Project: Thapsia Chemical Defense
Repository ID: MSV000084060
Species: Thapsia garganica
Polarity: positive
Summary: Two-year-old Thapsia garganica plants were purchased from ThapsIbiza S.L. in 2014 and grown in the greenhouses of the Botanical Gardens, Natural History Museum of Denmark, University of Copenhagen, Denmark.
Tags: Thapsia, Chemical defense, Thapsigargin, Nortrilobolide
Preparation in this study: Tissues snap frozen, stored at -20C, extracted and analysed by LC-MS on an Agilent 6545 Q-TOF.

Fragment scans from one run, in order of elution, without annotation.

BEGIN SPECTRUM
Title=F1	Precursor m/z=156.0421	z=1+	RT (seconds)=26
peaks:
156.0386  999
129.6817  224
110.4429  148
68.4917  15
END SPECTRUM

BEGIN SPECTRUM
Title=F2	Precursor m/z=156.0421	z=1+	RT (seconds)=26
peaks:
46.7145  999
END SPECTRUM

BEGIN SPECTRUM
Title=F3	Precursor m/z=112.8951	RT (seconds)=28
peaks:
112.8950  541
108.0413  83
108.0034  999
END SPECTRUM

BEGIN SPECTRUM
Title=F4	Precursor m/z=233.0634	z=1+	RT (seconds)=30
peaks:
201.2045  105
155.5071  56
155.4472  999
142.0851  365
118.7575  87
114.1818  49
END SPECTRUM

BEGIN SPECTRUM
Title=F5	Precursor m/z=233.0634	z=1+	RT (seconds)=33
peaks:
162.1833  290
126.2190  744
88.0213  674
56.7216  438
56.0797  510
41.1391  999
END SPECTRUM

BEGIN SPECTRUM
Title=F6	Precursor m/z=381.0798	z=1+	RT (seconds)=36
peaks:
184.9055  385
179.1237  536
136.0511  999
67.0529  612
65.0360  240
44.0476  605
END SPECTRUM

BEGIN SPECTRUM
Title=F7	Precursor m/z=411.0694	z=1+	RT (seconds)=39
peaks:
218.0793  54
218.0563  236
208.0024  56
207.9438  999
173.1249  64
173.0952  666
163.0049  167
157.1230  42
157.1004  156
145.0063  138
144.9944  214
41.0364  57
END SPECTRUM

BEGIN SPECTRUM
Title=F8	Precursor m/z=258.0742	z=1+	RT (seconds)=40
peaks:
253.8868  87
184.0961  370
180.0677  280
146.9712  612
145.0995  87
142.0850  43
142.0524  509
114.0539  171
98.9747  331
88.9346  471
85.0541  61
85.0281  999
77.0367  125
70.9796  397
69.0330  559
46.0356  648
END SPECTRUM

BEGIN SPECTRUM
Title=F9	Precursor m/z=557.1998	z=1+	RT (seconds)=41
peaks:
497.1646  136
464.2497  209
453.8156  80
453.1705  270
426.9106  512
407.1260  416
352.1459  163
351.1475  46
333.1371  611
325.1125  270
319.0822  102
303.0863  414
291.0398  491
289.0844  45
289.0498  655
245.0616  283
173.1308  999
164.0714  181
153.0520  582
146.0592  714
113.0419  59
113.0207  472
96.9214  438
END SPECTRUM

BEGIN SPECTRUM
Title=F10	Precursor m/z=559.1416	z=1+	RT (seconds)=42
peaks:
559.1413  999
556.3972  9
541.2181  17
523.0981  13
499.2099  10
499.1453  75
462.0632  23
457.0960  30
455.2244  22
440.0952  43
427.1191  21
415.0984  34
398.3556  27
397.0743  39
290.8790  19
277.8672  21
277.0385  13
216.9690  7
216.9444  24
201.0033  62
40.9611  84
END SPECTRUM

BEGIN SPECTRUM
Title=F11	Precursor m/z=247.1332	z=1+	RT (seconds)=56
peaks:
229.1226  700
219.1364  315
211.1088  163
205.9065  53
203.1438  53
201.1273  315
198.1121  77
187.1120  496
183.1160  999
173.1316  174
173.0950  137
171.0809  126
167.0691  108
159.1158  248
159.0804  73
157.0995  58
156.0927  259
155.0684  115
146.1078  87
145.1006  402
143.0865  44
133.1002  128
131.0855  278
109.0633  60
105.0685  62
93.0683  49
91.0525  87
43.0168  83
END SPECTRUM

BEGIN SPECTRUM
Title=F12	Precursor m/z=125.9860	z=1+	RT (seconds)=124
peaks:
56.9645  660
41.0473  97
40.9689  999
END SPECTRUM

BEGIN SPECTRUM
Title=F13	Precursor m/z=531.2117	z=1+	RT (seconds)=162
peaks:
475.1697  81
431.1609  153
334.1725  53
315.8707  73
314.8026  132
301.1013  290
285.1090  112
261.1147  97
239.0895  99
211.0936  342
205.0372  394
189.1203  45
189.0927  235
173.0967  383
157.0977  242
142.0767  50
139.0694  44
139.0059  999
129.0661  209
84.0512  390
55.0536  560
END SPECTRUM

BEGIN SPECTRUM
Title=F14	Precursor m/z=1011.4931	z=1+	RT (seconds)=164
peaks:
415.1727  63
355.1517  112
327.1570  540
267.1346  96
267.0997  207
249.0889  999
239.1038  82
179.0832  822
157.1013  265
111.0413  935
111.0050  98
83.0102  410
END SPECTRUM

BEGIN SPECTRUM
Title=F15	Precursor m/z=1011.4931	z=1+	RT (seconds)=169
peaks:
517.2061  50
457.2243  40
355.1470  69
328.1603  40
327.1545  356
267.1383  64
267.0971  161
250.0912  49
249.2198  55
249.0886  999
245.1166  59
180.0843  69
179.0821  708
157.1019  175
142.0743  49
111.0410  581
83.0104  491
END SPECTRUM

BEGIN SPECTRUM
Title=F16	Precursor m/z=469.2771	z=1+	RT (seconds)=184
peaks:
469.2752  40
442.8003  115
316.1429  431
310.0516  510
269.0150  375
267.0197  298
239.2009  58
173.0815  376
158.0719  208
141.0142  655
93.0688  107
55.0837  53
55.0542  999
END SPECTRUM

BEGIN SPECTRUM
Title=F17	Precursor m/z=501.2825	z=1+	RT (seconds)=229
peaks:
501.2821  527
358.1697  42
357.1669  999
269.1142  213
251.1040  724
END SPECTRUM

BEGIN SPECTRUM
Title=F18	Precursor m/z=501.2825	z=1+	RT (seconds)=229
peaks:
357.1664  404
269.1143  302
252.1088  54
251.1043  999
183.1164  64
END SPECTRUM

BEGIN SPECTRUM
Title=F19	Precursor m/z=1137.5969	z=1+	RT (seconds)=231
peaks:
1137.5968  356
659.3044  999
501.2829  487
END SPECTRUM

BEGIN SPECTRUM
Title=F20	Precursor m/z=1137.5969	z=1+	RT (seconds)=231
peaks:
660.3093  46
659.3041  999
501.2826  314
357.1668  106
END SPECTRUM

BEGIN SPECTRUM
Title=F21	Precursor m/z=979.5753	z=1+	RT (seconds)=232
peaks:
501.2819  46
357.1664  702
269.1147  386
251.1040  999
END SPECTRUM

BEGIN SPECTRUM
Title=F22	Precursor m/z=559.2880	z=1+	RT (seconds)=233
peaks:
355.1505  93
327.1560  279
267.0992  71
249.0883  999
224.0634  52
179.0826  525
157.1007  448
111.0409  634
111.0046  107
83.0097  338
END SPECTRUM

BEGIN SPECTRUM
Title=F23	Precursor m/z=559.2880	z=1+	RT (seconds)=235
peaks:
559.2861  132
415.1739  76
374.0986  89
373.1002  41
358.0700  51
357.0689  171
356.0668  60
355.1510  102
327.1562  999
267.1335  69
267.0984  133
249.0886  319
239.1043  69
179.0823  340
157.0979  54
111.0408  416
83.0096  99
END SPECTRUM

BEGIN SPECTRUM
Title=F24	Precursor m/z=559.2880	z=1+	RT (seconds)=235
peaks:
498.2321  80
374.1057  175
359.0697  190
358.0708  565
357.0700  251
356.0684  362
355.1490  95
327.1549  377
283.0496  129
281.0510  124
266.9949  135
265.1173  143
249.0885  802
239.1015  111
225.0583  175
225.0413  105
224.0622  97
223.0642  200
179.0820  388
157.0995  285
150.0626  92
142.0776  119
111.0417  796
111.0039  131
84.0124  90
83.0093  999
74.0510  138
73.0471  148
END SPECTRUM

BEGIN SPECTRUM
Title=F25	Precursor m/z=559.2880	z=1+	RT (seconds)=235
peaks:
414.7470  58
357.0534  107
283.1641  102
283.0490  342
282.1585  49
282.0484  84
281.0511  236
269.9956  253
268.9962  564
267.9925  129
266.9975  101
245.2510  52
223.0615  129
209.0286  299
207.0302  318
191.0179  283
163.9841  75
163.1486  47
157.1004  999
143.0792  246
142.0770  668
111.0400  148
98.9744  251
83.0094  436
76.0463  81
73.0678  50
73.0462  696
45.0159  235
END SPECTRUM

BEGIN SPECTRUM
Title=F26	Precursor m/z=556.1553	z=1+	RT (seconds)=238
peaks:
429.0838  46
371.2305  64
371.0989  75
356.0701  170
355.0696  999
297.0815  48
282.0512  48
281.0512  340
266.9989  150
225.0422  41
223.0623  194
209.0106  70
207.0308  186
129.0518  41
89.0596  48
73.0464  158
68.0495  47
END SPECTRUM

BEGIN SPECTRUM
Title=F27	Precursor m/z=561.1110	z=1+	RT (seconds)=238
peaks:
561.1098  999
558.8113  6
558.3376  16
558.0924  6
543.1842  6
411.2074  10
391.2510  11
286.0583  16
244.0298  6
83.0857  30
83.0108  28
END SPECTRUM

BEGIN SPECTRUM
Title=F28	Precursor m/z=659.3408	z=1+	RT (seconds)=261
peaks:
659.3417  999
415.1738  61
355.1518  223
328.1581  39
327.1571  644
267.1557  125
267.1342  73
267.0990  122
249.0882  201
239.1020  38
179.0821  100
111.0411  122
111.0045  36
83.0095  36
END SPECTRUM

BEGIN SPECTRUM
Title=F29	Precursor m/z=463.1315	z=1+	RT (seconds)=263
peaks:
355.0699  202
297.0824  87
282.0523  50
281.0516  999
266.9988  145
223.0637  705
207.0322  260
149.0445  229
73.0466  159
END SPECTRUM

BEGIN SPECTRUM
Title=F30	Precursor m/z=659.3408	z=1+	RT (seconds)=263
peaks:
267.1547  138
249.0885  325
179.0817  85
158.1051  65
157.1009  999
142.0777  96
111.0406  216
83.0094  147
END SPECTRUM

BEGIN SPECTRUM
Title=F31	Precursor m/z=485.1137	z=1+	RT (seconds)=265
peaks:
485.1135  111
482.1859  115
286.0488  170
285.2371  54
284.0959  57
284.0491  945
283.0482  129
282.0507  376
281.0911  59
281.0519  341
224.0610  146
211.0309  554
210.0932  65
210.0292  999
209.0253  335
208.9916  137
206.0372  65
186.9636  163
186.2180  329
161.1495  117
112.9922  451
57.0251  106
44.0607  41
44.0254  499
END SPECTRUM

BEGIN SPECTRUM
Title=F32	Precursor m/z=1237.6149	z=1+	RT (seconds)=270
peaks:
1237.6122  298
687.3358  243
574.2693  42
573.2674  999
END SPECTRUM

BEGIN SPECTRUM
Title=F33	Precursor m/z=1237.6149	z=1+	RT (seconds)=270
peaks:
687.3353  292
627.3129  54
574.2706  45
573.2674  999
473.2144  186
291.1223  158
237.1456  487
83.0485  103
END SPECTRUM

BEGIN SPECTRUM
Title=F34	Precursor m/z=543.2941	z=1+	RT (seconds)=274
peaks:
283.2597  199
282.1203  203
231.0509  122
218.0801  97
188.1811  50
183.2084  53
183.1164  999
153.0705  95
END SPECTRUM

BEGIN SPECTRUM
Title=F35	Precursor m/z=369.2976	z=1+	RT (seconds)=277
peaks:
245.9817  60
245.9584  47
245.9046  999
241.9232  163
211.2004  114
173.1602  84
168.1784  259
121.1378  141
57.0692  185
END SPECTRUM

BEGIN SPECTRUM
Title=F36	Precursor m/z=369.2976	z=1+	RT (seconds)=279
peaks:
295.5854  106
283.4247  189
182.8862  230
57.0689  787
46.7687  49
41.0373  999
END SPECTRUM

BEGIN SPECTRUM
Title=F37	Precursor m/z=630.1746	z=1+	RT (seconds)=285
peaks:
430.0903  50
429.0891  237
371.1013  279
356.0735  42
355.0706  999
341.0182  55
297.0836  187
281.0511  428
223.0638  496
END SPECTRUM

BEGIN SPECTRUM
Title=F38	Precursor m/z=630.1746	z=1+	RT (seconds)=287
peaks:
630.1738  46
595.1371  214
447.0964  48
445.1176  98
429.0906  181
372.1026  104
371.1553  55
371.1003  999
356.0735  132
355.0705  966
299.0633  155
297.0839  366
281.0530  216
225.0430  57
223.0634  230
END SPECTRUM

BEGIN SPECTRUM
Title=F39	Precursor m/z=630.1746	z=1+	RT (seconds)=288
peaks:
356.0704  51
355.0704  640
341.0181  205
339.0389  44
282.0558  90
281.0519  437
268.0012  110
266.9994  451
223.0652  211
207.0325  312
147.0655  94
117.0698  42
106.9490  44
73.0469  999
45.0154  52
END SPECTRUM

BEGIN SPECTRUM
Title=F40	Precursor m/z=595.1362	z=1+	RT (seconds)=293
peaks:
554.2537  126
505.3270  42
450.2364  83
372.2252  97
355.0694  700
303.6938  51
298.0785  93
297.0816  278
282.0485  165
281.0509  999
266.9973  47
223.0626  495
221.0816  45
207.0296  59
173.0764  41
156.0917  83
67.0523  59
END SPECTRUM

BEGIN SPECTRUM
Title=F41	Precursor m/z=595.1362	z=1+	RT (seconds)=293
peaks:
566.2435  50
555.2723  44
535.2599  148
506.2226  77
462.2612  56
435.2416  48
434.2403  47
355.0697  225
298.2715  95
282.0501  187
281.0504  999
267.0005  270
266.1003  68
265.0201  126
251.9645  93
208.0307  61
207.0315  444
205.8621  99
73.0457  242
57.0686  135
END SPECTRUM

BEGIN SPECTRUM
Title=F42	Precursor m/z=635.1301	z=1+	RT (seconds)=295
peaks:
635.1296  999
631.4623  21
591.5859  8
582.1052  15
575.2275  111
567.3639  16
561.3000  14
517.1407  15
517.1144  33
375.9780  8
346.0058  16
295.0550  14
283.2687  27
252.2303  28
233.7977  33
158.9609  112
132.0332  41
111.0799  79
109.1393  9
109.1004  113
73.0449  18
END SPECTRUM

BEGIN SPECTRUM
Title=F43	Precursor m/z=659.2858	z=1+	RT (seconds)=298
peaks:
659.2863  999
654.0268  61
609.2745  46
568.2450  51
516.2832  42
509.6090  11
509.4686  28
424.9216  28
288.8525  99
267.0990  37
261.0930  10
261.0425  107
253.1458  5
193.0861  30
193.0615  129
169.9050  68
65.9930  23
END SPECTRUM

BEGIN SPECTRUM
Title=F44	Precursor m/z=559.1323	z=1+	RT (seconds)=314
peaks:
559.1337  999
555.8998  101
471.2653  79
326.2242  130
323.2182  126
288.1928  128
285.2496  69
285.1411  33
285.0797  78
285.0457  488
284.0436  186
271.9759  131
269.9983  184
268.9955  409
266.9976  115
226.0584  278
211.0505  46
211.0310  142
210.0291  316
84.0513  52
83.0849  392
83.0489  656
75.0423  176
74.0503  228
56.0571  151
END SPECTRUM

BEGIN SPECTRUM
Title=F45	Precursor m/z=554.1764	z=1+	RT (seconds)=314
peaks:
372.1013  49
371.1017  440
356.0712  76
355.0702  999
341.0194  40
297.0819  55
281.0511  258
266.9986  158
223.0637  437
73.0468  92
END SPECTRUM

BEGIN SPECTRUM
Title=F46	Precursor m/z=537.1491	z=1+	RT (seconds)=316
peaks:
371.1001  170
356.0694  64
355.0705  999
341.0186  47
281.0510  161
266.9993  206
223.0642  287
207.0313  47
73.0470  174
END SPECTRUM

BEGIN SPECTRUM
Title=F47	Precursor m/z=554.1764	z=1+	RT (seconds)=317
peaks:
371.1015  444
356.0712  65
355.0706  999
297.0825  69
281.0518  237
266.9995  111
223.0640  430
207.0325  42
73.0470  91
END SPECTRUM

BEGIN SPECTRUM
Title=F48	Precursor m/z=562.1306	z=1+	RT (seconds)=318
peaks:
562.1274  999
317.2787  60
300.2002  107
55.0746  63
55.0538  763
51.0577  99
END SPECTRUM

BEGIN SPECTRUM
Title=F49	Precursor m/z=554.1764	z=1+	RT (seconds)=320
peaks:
371.1009  491
356.0690  62
355.0700  999
341.0164  44
297.0828  84
281.0500  145
266.9987  92
223.0635  434
207.0309  41
73.0461  122
END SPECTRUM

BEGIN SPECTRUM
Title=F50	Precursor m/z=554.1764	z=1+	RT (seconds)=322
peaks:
371.1019  425
356.0700  89
355.0708  999
341.0196  42
297.0841  80
281.0518  176
266.9993  119
223.0643  370
73.0471  67
END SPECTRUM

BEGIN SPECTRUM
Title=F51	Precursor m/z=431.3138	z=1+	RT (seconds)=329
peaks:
151.1812  105
90.9758  517
43.0663  125
43.0532  999
END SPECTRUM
